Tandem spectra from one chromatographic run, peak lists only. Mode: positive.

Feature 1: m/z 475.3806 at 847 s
475.3793[100]
473.1080[13]
472.4156[11]
460.4024[14]
448.5023[12]
434.3481[15]
431.3289[13]
337.9897[12]
310.3155[19]
270.9757[13]
226.9465[13]
224.1519[12]
186.1228[13]
135.0076[14]

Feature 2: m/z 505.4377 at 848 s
505.4332[100]
503.4304[2]
502.4414[2]
465.3795[2]
464.3554[2]
463.3441[3]
346.3652[2]
311.3138[2]
310.3084[6]
306.2880[2]
231.2148[2]
196.1292[4]
174.0924[2]
151.0706[2]

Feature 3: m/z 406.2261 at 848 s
406.2232[100]
404.3868[5]
391.3232[7]
383.9257[6]
323.2952[5]
230.9032[7]
203.0053[5]
169.9910[10]
168.9967[8]
167.9927[75]
166.9868[8]
140.1246[6]
135.0036[14]
92.0452[6]

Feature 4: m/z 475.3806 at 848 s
473.4345[44]
473.3910[47]
473.1000[45]
472.3864[72]
433.3389[100]
431.3257[49]
427.4091[50]
350.1907[60]
310.3058[48]
296.1542[54]
239.1529[43]
204.1638[44]
202.9826[51]
135.0005[72]

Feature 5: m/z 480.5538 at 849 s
480.5477[100]
478.4209[12]
478.3526[12]
396.2717[11]
312.3221[13]
310.3073[35]
287.9713[11]
261.1368[11]
254.2840[12]
242.2849[11]
242.2535[11]
173.1352[12]
165.0844[11]
109.1045[12]

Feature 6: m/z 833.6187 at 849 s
833.6113[100]
831.9718[17]
831.6829[18]
830.6774[17]
796.4479[20]
795.4642[28]
794.4622[65]
771.6129[16]
471.1273[16]
240.1974[15]
184.0830[19]
173.0776[27]
172.1354[29]
150.1285[87]

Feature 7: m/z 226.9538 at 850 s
225.2018[100]
199.1196[61]
197.1111[76]
194.0773[71]
185.2038[61]
185.1008[77]
184.2003[77]
183.0892[69]
158.9645[63]
154.1265[79]
153.0487[79]
112.1206[65]
111.0799[57]
90.9715[91]

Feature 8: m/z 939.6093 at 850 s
939.6021[100]
934.7791[10]
853.4344[8]
777.5690[10]
736.4751[8]
686.3524[7]
683.3555[13]
659.3575[9]
634.8781[10]
619.5403[8]
453.2103[7]
388.8943[9]
314.2702[8]
127.0383[7]

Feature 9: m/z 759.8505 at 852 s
757.7422[27]
757.6378[37]
757.5984[30]
757.5458[23]
756.7318[23]
756.5170[23]
755.5510[22]
719.5924[23]
688.6317[23]
217.1021[30]
184.0716[34]
172.1103[22]
150.1273[100]
136.1112[29]

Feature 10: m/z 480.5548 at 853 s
480.5505[100]
478.4396[15]
478.3950[11]
477.4155[14]
438.9988[11]
436.7832[12]
324.1367[13]
242.9410[15]
220.1034[10]
217.1082[14]
213.2370[13]
205.1974[11]
177.1676[13]
167.9891[11]

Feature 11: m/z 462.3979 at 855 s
462.3929[100]
460.4844[7]
460.4196[7]
460.3843[12]
460.3484[9]
460.3106[7]
421.3495[7]
377.1743[8]
270.9820[7]
240.2318[12]
226.9436[11]
200.9546[7]
168.9994[7]
167.9938[50]

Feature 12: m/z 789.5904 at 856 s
789.5886[100]
787.6112[24]
786.6841[23]
619.5376[20]
584.5713[18]
464.5141[29]
353.1685[19]
303.0674[18]
282.9575[19]
217.1061[48]
177.0270[20]
172.1231[19]
150.1262[57]
116.0550[20]

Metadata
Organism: Streptococcus parasanguinis
Acquired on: maXis
Material: biofilm extract
Data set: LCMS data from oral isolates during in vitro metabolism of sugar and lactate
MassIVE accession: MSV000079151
